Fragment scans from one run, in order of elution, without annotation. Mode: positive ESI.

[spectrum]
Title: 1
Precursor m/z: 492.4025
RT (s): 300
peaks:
59.0649:7; 74.0978:5; 88.1153:6; 100.1128:4
101.1155:4; 102.1275:83; 149.0218:6; 251.0466:11
307.1123:10; 363.1705:48; 419.2364:42; 460.3799:5
475.2939:51; 492.4014:100

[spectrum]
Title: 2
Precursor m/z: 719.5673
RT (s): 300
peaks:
101.1116:1; 184.0721:40; 185.0753:1; 447.3344:2
465.3419:20; 701.5417:2; 701.5571:1; 701.5865:1
702.4712:1; 719.5657:100

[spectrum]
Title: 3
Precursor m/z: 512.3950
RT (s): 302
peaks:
89.0612:13; 133.0854:36; 177.1114:24; 327.2029:100
335.3321:6; 379.3522:13; 407.3422:10; 417.3490:10
421.3668:19; 435.3506:29; 477.3602:6; 477.4095:14
495.3693:14; 495.3974:15

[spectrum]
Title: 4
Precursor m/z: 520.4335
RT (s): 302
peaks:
88.0769:2; 88.0859:2; 88.1136:76; 100.1166:1
102.1274:6; 102.1347:2; 133.0902:2; 184.0697:3
413.2629:2; 433.1622:3; 503.3011:12; 503.3222:1
503.3350:1; 520.4320:100

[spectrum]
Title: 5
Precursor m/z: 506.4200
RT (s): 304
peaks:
74.0986:19; 84.0832:1; 88.0762:1; 88.1124:49
100.1120:2; 109.0598:1; 116.1410:4; 171.1403:1
178.0647:2; 251.0938:10; 295.0420:1; 446.3986:2
448.3480:1; 506.4212:100

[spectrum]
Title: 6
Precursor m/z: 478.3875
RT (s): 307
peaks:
88.0763:3; 88.1135:100; 297.0760:1; 310.3125:6
311.3134:14; 371.0950:1; 428.3630:5; 445.3875:3
478.3873:77

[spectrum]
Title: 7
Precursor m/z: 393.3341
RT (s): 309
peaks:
71.0917:2; 72.0883:3; 113.1276:3; 114.1312:4
122.0318:2; 149.0223:51; 150.0264:46; 151.0265:29
167.0339:4; 168.0358:8; 280.1592:6; 281.1603:7
376.2600:2; 393.3331:100

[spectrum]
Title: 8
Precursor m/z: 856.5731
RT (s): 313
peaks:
184.0720:2; 577.5077:2; 579.5155:3; 638.4471:2
639.4529:2; 671.5032:4; 697.5219:10; 698.5060:2
698.5273:11; 796.4816:11; 798.5421:2; 838.5499:2
839.5610:2; 856.5657:100

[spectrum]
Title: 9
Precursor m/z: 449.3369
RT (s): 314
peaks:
59.0638:68; 59.0910:1; 193.1149:1; 298.2844:1
350.3414:1; 449.3411:100

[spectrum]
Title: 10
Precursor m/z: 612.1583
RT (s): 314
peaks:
207.0328:7; 223.0621:25; 267.0050:8; 281.0500:87
297.0814:54; 299.0608:9; 355.0698:100; 357.0710:2
373.0815:7; 457.0104:3; 487.0551:4; 595.1228:10
595.1456:14; 612.1564:93

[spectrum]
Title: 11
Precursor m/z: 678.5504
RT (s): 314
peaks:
125.0000:1; 184.0724:25; 185.0756:11; 186.0784:9
187.0821:1; 618.1776:2; 618.1991:1; 622.4745:1
660.5468:2; 675.5449:2; 678.5512:100

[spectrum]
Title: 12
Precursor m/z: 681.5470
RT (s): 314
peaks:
59.0643:1; 468.4762:2; 474.4684:1; 492.4821:1
498.4862:12; 608.3878:1; 621.3187:1; 621.4708:1
622.3366:1; 622.4775:23; 628.2711:1; 664.4730:2
681.5478:100

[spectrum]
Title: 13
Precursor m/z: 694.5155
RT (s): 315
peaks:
219.1671:2; 280.2571:2; 407.2534:1; 448.7764:2
474.4642:8; 492.4737:7; 579.5311:34; 621.3477:2
624.3850:1; 654.4078:1; 654.4369:1; 664.9747:7
692.2938:1; 694.5143:100

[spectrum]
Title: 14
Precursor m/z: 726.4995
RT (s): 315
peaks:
184.0726:28; 185.0772:6; 335.1224:3; 336.1257:3
514.4647:14; 543.4990:5; 638.4506:51; 667.4673:12
695.0037:4; 697.5219:100; 698.5153:12; 698.5442:3
708.5067:1; 726.5048:46

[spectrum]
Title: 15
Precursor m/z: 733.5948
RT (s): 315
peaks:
184.0729:42; 429.3695:2; 616.1777:2; 657.5267:2
673.3822:2; 674.4348:1; 675.5407:100; 715.5788:2

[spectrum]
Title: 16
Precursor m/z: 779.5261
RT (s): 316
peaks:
184.0731:6; 413.2688:3; 514.4542:7; 616.4005:2
617.1871:2; 638.4536:26; 681.5513:3; 697.5257:61
698.5334:6; 717.4792:2; 717.5121:3; 719.2939:2
743.4626:2; 779.5286:100

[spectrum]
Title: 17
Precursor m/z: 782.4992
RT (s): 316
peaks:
184.0745:11; 514.4612:10; 599.5021:3; 617.4126:5
638.4503:28; 639.4512:2; 695.5172:2; 697.5225:95
720.5103:5; 723.4828:5; 751.5082:2; 764.5371:3
780.0728:2; 782.5027:100

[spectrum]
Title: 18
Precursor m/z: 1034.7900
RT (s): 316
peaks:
514.4539:4; 514.4726:6; 638.4498:21; 639.4502:2
643.3142:2; 643.3447:3; 644.2937:3; 644.3342:13
697.5212:100; 698.5119:5; 698.5286:18; 1034.7877:43

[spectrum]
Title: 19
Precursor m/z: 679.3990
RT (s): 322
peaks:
59.0629:18; 184.0725:100; 185.0738:20; 496.4377:3
618.1847:4; 619.1524:4; 619.1757:8; 621.3321:5
621.3487:8

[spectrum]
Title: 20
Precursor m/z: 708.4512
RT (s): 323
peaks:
88.1134:36; 475.4700:7; 495.4882:8; 501.4857:7
519.4982:4; 524.4971:9; 525.5071:74; 593.4887:5
593.5098:9; 621.3405:30; 648.4946:16; 649.4915:100
678.9982:6; 691.3475:11

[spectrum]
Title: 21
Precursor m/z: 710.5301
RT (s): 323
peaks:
59.0639:2; 514.4592:12; 515.4631:3; 540.4745:14
638.4563:25; 639.4547:2; 651.4894:4; 664.4687:27
665.4450:3; 665.4809:5; 693.3738:3; 697.5269:100
698.5264:13; 710.5262:41

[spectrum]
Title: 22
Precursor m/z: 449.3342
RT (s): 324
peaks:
59.0635:69; 59.0877:4; 141.1661:1; 164.0864:2
165.0894:1; 166.0953:3; 350.3445:1; 365.1801:2
419.2397:5; 419.7396:3; 431.3783:20; 449.3386:100

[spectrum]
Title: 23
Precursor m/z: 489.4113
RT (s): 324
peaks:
59.0638:11; 88.1100:1; 165.0932:2; 215.1305:1
428.3495:2; 428.3665:6; 431.3457:1; 489.4050:100

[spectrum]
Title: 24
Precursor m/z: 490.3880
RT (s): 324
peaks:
59.0640:3; 83.0862:3; 100.1129:50; 122.0801:2
137.0975:4; 165.0896:100; 179.1089:4; 205.1235:4
339.2886:1; 391.2946:1; 429.3711:18; 431.3560:3
432.3508:1; 455.3883:5

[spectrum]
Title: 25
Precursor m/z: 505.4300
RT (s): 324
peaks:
59.0633:42; 59.0839:3; 103.0824:1; 165.0920:4
428.3805:2; 445.3825:3; 470.3445:3; 470.3799:7
470.3889:1; 505.4247:100

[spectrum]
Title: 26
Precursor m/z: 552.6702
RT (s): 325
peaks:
59.0638:9; 59.0720:3; 74.1003:6; 100.1070:4
102.1302:15; 191.1822:20; 470.3681:24; 517.5075:93
535.5079:60; 552.6659:100

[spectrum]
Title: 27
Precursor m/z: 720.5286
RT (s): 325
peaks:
100.1128:2; 184.0701:2; 280.2613:3; 391.2816:2
461.7878:3; 500.4830:8; 518.4898:7; 616.1635:2
621.3441:6; 654.4053:1; 680.4354:3; 690.9990:8
691.4995:3; 720.5278:100

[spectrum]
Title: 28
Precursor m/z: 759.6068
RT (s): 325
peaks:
124.9997:2; 166.0951:1; 184.0726:48; 185.0740:1
429.3672:2; 430.3762:1; 446.3914:1; 576.4944:1
683.5302:1; 699.5203:2; 699.5395:3; 701.5577:100
724.5447:3

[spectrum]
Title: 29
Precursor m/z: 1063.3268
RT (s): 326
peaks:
184.0718:22; 540.4872:10; 616.1728:37; 616.2030:9
617.1777:91; 664.4674:25; 665.4588:7; 701.5582:100
702.5534:60; 723.4921:6; 723.5345:88; 724.4966:11
724.5374:53; 1031.5796:7

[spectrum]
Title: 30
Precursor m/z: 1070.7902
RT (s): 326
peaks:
429.3713:2; 664.4703:2; 697.5173:1; 720.5308:3
720.5526:3; 721.0247:3; 723.5431:5; 724.5460:4
725.5474:1; 812.0737:3; 1070.8027:100

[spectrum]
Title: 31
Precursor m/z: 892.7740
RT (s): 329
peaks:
165.0900:39; 205.1219:1; 327.2881:3; 328.2928:3
329.2953:1; 429.3708:69; 446.3969:13; 613.5182:19
614.5193:30; 615.5209:100; 723.5331:4; 830.5007:1
875.5521:23; 892.7695:33

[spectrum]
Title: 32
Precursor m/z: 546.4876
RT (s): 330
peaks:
55.0591:1; 83.0851:5; 88.1149:1; 100.1131:82
156.1119:1; 165.0944:2; 291.2339:2; 447.3454:10
487.2607:2; 511.3302:2; 511.3957:3; 529.3681:2
529.4258:3; 546.4867:100

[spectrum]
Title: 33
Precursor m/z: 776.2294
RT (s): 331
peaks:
184.0729:60; 185.0749:9; 281.0478:14; 341.0157:13
355.0712:34; 371.1001:42; 429.0862:21; 445.1205:15
503.1055:15; 593.4585:9; 617.1652:12; 717.4417:24
741.1788:9; 776.2256:100

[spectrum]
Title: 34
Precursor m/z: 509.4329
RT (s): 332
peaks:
59.0629:31; 71.0894:2; 118.1210:5; 151.0739:1
177.0906:2; 179.1069:4; 409.3187:6; 431.1940:2
451.3836:18; 468.3265:6; 491.4663:10; 509.4276:100

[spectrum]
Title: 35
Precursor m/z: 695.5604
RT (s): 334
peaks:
74.1007:1; 253.2578:1; 407.2582:1; 482.4951:4
506.5006:1; 512.4968:13; 580.5383:17; 636.4655:5
636.4933:17; 678.5659:1; 695.5656:100

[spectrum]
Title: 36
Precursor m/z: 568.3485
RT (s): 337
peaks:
327.0787:8; 383.1406:20; 439.2026:53; 495.2645:46
551.3270:100; 568.3533:15

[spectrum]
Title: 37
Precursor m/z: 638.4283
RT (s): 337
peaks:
88.1132:17; 193.0370:1; 205.0409:1; 223.0525:4
245.0197:1; 271.2058:2; 279.1171:2; 335.1731:4
453.1215:5; 509.1860:22; 565.2434:11; 621.3098:100
636.4020:2; 638.4326:87

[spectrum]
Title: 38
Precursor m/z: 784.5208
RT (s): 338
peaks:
184.0723:34; 219.1737:100; 313.2692:4; 392.2931:4
599.5012:29; 643.4598:6; 682.4769:5; 699.5435:4
711.5402:9; 724.5175:5; 741.5311:4; 766.5407:8
767.4658:3; 767.5206:3

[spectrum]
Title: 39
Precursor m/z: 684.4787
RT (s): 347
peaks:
119.0864:19; 341.0174:5; 399.3075:3; 429.0692:2
429.1027:3; 533.3826:7; 550.1960:2; 624.3153:2
625.4196:2; 643.2889:25; 643.3193:3; 649.4901:2
667.4615:100; 684.4824:72

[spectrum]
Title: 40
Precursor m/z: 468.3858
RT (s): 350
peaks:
88.1139:2; 89.0613:8; 133.0839:12; 151.0943:3
177.1064:3; 177.1169:3; 195.1214:2; 239.1493:2
239.1594:1; 283.1719:59; 451.3612:14; 451.4023:4
451.4401:5; 468.3902:100

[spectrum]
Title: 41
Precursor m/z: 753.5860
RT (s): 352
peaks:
184.0724:38; 542.4914:3; 570.4551:7; 666.4803:3
694.4418:9; 703.5554:4; 703.5837:7; 704.5800:7
725.5355:3; 725.5611:6; 726.5526:7; 727.5743:3
743.4580:3; 753.5844:100

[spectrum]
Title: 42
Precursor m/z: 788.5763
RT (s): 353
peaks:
184.0730:7; 337.2693:1; 603.5330:53; 647.5007:100
725.5535:2; 728.5599:2; 730.5376:14

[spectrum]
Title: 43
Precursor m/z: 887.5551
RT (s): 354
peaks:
184.0654:5; 341.3068:18; 627.5350:100; 704.5809:35
726.5768:67; 756.5645:27; 827.4811:53; 829.5408:29
887.5674:59

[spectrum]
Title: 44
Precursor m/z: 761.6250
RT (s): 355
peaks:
184.0727:26; 685.5604:1; 703.5728:100; 761.6230:17

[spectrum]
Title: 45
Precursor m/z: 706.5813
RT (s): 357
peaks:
124.9995:1; 184.0728:30; 185.0759:14; 186.0772:12
187.0793:2; 688.5670:2; 706.5793:100

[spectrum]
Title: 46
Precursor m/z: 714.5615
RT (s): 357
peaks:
184.0725:34; 502.4962:2; 520.4986:1; 542.4901:20
543.4883:3; 573.4820:42; 666.4816:34; 667.4743:2
667.4963:2; 703.5690:100; 704.5729:16; 714.5587:18

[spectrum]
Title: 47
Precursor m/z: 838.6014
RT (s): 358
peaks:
184.0729:12; 651.5334:2; 652.5335:3; 653.5443:57
780.5512:100

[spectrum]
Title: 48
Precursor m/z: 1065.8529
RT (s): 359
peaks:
184.0722:14; 542.4886:4; 666.4791:10; 667.4865:2
703.5713:100; 704.5757:13; 725.5544:63; 726.5565:8
1065.8385:56

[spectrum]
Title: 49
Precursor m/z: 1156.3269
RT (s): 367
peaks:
692.5076:3; 693.4998:4; 725.5509:24; 726.5520:8
729.5775:5; 746.4790:3; 751.5687:24; 752.5727:16
778.5283:5; 779.5447:5; 802.5310:3; 804.5511:23
805.5464:5; 1156.3293:100

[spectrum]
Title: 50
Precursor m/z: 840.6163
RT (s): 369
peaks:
184.0732:10; 655.5532:3; 782.5649:100; 840.6154:28

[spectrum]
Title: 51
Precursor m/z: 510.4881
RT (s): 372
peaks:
208.2080:5; 224.2338:4; 228.2304:2; 236.2355:51
236.2596:2; 254.2508:13; 256.2653:3; 264.2662:26
282.2786:11; 474.4611:9; 475.4655:6; 492.4776:100
493.4532:3; 510.4913:18

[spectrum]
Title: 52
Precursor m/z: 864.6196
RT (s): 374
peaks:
184.0726:11; 806.5657:100; 864.6177:18

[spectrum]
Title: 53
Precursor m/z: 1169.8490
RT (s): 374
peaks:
184.0737:18; 666.4763:12; 668.4819:13; 705.5917:71
725.5501:32; 727.5432:16; 727.5810:63; 764.5060:12
764.5312:11; 806.5648:100; 807.5742:51; 828.5432:84
829.5375:27; 1169.8566:37

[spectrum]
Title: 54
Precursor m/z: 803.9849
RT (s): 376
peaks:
124.9989:1; 184.0728:54; 185.0764:5; 599.5132:3
621.4605:2; 621.4868:7; 623.4829:1; 745.4759:10
782.5705:60; 783.5690:100; 784.5750:45; 785.5707:2

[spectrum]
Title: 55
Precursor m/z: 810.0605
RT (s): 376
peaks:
125.0001:3; 184.0734:100; 185.0760:33; 186.0773:21
187.0789:3; 807.5754:5

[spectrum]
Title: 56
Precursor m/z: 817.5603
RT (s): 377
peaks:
184.0729:37; 185.0755:3; 645.4811:15; 676.5275:2
717.5916:3; 759.5686:9; 769.4451:2; 769.4755:12
770.4957:2; 806.5651:100; 807.5707:18; 808.5814:6
809.5748:6; 810.5934:2

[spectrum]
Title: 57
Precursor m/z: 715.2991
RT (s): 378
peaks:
184.0733:100; 313.2701:6; 560.0752:4; 574.4606:8
574.4897:35; 600.5018:11; 600.5223:30; 697.5914:9

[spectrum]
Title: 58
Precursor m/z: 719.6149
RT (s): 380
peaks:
124.9992:3; 184.0727:100; 185.0758:32; 186.0767:13
701.5828:5

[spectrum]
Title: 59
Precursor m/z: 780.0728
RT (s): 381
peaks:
124.9983:1; 146.9813:3; 184.0723:59; 185.0758:8
575.5007:5; 597.4824:23; 721.4730:30; 758.5677:65
759.5682:100; 760.5729:54; 761.5782:3

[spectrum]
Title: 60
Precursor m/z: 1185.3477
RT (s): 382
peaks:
184.0709:17; 758.5646:100; 780.5444:60; 781.5638:32
782.5662:64; 783.5836:24; 804.5352:35; 805.5418:19
806.5483:18; 806.5704:44; 830.5551:61; 832.5797:20
854.5699:35; 1185.3480:29

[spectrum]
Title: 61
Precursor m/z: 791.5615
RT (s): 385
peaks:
184.0730:10; 605.5493:3; 606.5518:23; 649.5165:7
650.5205:100; 758.5674:23; 759.5695:8; 782.5660:5
783.5690:5

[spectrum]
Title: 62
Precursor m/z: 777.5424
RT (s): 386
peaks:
184.0737:3; 478.3286:10; 502.3282:13; 503.3301:1
575.5023:5; 605.5507:1; 637.4237:2; 649.4216:5
649.9177:2; 664.2658:1; 737.4294:3; 758.5720:5
759.5775:2; 777.5387:100

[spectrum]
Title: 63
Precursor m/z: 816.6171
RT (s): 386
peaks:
184.0730:15; 631.5641:3; 758.5679:100; 808.5840:2
816.6092:26

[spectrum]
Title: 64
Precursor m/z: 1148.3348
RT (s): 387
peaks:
184.0730:7; 502.3298:1; 597.4796:4; 721.4759:7
758.5658:71; 759.5617:5; 772.5817:1; 780.5462:100
781.5510:8; 1148.3341:33

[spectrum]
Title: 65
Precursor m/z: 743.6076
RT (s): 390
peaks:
184.0728:13; 601.5165:8; 602.5204:100

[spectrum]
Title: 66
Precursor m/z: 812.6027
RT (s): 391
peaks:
184.0725:11; 185.0764:2; 186.0774:2; 219.1739:1
341.3039:1; 627.5318:10; 629.4896:2; 753.4818:5
812.5974:100

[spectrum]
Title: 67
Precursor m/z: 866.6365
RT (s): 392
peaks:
184.0731:11; 681.5831:2; 783.5653:1; 808.5805:100
866.6318:26

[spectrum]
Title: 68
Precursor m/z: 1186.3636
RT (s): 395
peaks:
184.0726:18; 758.5709:31; 759.5754:12; 780.5485:50
781.5466:12; 782.5616:24; 784.5781:56; 804.5469:21
806.5616:100; 807.5602:29; 808.5695:28; 808.6017:13
830.5630:33; 831.5673:12

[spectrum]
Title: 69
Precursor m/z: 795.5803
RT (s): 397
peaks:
184.0732:22; 185.0757:3; 186.0775:2; 601.5124:2
623.4987:8; 654.5464:1; 747.4945:10; 759.5682:2
783.5786:1; 784.5823:65; 785.5869:9; 786.5915:1
787.5992:1; 795.5903:100

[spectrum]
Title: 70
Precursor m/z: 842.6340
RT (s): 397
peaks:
184.0729:12; 784.5810:100; 842.6333:22

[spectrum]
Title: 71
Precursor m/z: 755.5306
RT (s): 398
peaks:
184.0735:15; 327.2906:3; 328.2968:4; 570.5212:3
571.5223:15; 572.5281:32; 613.5143:8; 614.5222:100
695.5095:9; 696.5202:61; 721.4799:3; 753.5693:3

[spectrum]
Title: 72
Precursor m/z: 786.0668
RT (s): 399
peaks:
86.0978:2; 125.0001:4; 184.0735:100; 185.0765:18
186.0777:2; 783.0652:1

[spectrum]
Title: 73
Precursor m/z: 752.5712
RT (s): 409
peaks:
361.2728:28; 362.2767:50; 363.2796:35; 387.2896:4
388.2927:10; 389.2946:8; 390.2767:23; 391.2805:32
392.2817:20; 485.2855:5; 486.2880:4; 610.5253:6
611.5343:100; 734.5413:6

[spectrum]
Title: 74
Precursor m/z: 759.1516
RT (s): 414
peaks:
125.0002:2; 184.0738:100; 185.0765:13; 734.5648:2

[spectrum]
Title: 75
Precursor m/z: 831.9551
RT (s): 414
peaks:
125.0014:8; 184.0729:100; 185.0789:8; 744.5891:52
772.5537:7; 773.5646:9; 773.6061:11; 797.4941:5
806.5580:12; 809.5928:6; 810.5997:98; 811.6005:89
812.5886:23; 813.6419:7

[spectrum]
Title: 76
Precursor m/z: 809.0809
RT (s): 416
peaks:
184.0728:100; 185.0758:3; 625.5132:5; 626.5104:3
749.5060:3; 750.5112:3; 760.5803:18; 761.5851:15
782.5634:14; 783.5650:12; 791.6345:3; 797.4969:3
798.5037:3; 809.0728:10

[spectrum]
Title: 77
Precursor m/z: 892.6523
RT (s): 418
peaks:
184.0727:10; 526.3223:1; 707.5945:1; 760.5797:1
761.5877:1; 832.5696:1; 834.5944:100; 892.6445:20

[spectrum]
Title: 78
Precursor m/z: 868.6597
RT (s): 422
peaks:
184.0723:10; 502.3259:2; 683.5898:2; 808.5699:1
810.5989:100

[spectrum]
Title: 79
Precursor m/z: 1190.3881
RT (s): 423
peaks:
184.0730:6; 625.5159:4; 749.4889:3; 749.5143:4
760.5806:2; 786.5967:73; 787.6049:7; 808.5806:100
809.5873:12; 810.5887:2; 811.5750:1; 1190.3783:34

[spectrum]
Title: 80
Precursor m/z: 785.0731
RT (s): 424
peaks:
125.0003:3; 184.0727:100; 185.0770:7; 502.3305:2
603.5414:2; 625.5152:2; 626.5289:2; 725.4980:2
760.5850:11; 761.5869:9; 782.5604:13; 783.1198:2
783.5705:10; 785.0626:16

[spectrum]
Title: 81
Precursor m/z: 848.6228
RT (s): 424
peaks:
184.0726:13; 185.0747:1; 760.5833:2; 761.5812:13
788.6133:1; 789.4789:4; 789.5991:1; 790.6150:5
848.6146:100

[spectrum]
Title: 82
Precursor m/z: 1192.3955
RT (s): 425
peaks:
184.0727:17; 185.0751:2; 259.1699:2; 623.5012:5
786.5996:94; 787.5982:100; 788.6023:30; 789.6072:6
808.5793:12; 809.5869:21; 810.5963:49; 811.6021:42
812.6033:19; 1192.3890:25

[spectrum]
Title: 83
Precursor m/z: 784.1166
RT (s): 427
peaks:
184.0726:100; 185.0773:5; 760.5844:5

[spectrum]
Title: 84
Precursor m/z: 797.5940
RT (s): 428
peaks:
184.0730:100; 185.0757:6; 603.5336:3; 625.5129:9
749.5076:12; 779.6380:2; 786.5973:84; 787.6013:11

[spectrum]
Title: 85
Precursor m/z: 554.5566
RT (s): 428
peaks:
252.2688:3; 253.2725:4; 254.2763:2; 264.2693:25
265.2727:40; 266.2761:21; 282.2800:3; 283.2833:6
284.2856:3; 506.5193:3; 518.5183:12; 534.5223:3
536.5303:100

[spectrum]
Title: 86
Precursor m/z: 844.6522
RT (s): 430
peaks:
184.0736:11; 786.5970:100; 844.6486:20

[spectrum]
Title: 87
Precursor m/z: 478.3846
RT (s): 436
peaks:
88.0854:4; 88.1140:100; 281.0518:2; 297.0809:1
355.0552:6; 371.0937:2; 371.1086:1; 428.3688:6
478.3915:80

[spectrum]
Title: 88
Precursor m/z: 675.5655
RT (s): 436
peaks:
59.0640:18; 184.0720:12; 616.1656:1; 675.5596:100

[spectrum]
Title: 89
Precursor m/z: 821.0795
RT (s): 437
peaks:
86.0970:2; 125.0000:3; 184.0732:100; 185.0751:4
810.5844:2; 811.5943:2; 812.6132:42; 813.6287:3
817.9949:2

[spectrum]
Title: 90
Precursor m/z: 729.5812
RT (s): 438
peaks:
184.0732:9; 337.2726:79; 338.2768:100; 339.2896:57
340.2919:59; 366.3125:5; 390.2768:31; 391.2797:31
392.2909:53; 393.2958:52; 461.2805:9; 587.5393:5
588.5414:85; 711.5499:10

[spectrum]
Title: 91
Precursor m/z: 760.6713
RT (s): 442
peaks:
86.0978:2; 125.0000:4; 184.0726:100; 185.0758:33
742.6272:11; 758.2001:4

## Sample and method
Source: Homo sapiens
Study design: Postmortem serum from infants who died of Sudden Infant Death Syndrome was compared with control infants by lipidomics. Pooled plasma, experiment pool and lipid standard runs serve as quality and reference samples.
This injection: clinical group: Sudden Infant Death Syndrome; method: positive mode; material: postmortem serum
Dataset: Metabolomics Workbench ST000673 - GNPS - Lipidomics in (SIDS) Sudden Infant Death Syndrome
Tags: Metabolomics Workbench, ST000673, MS analysis
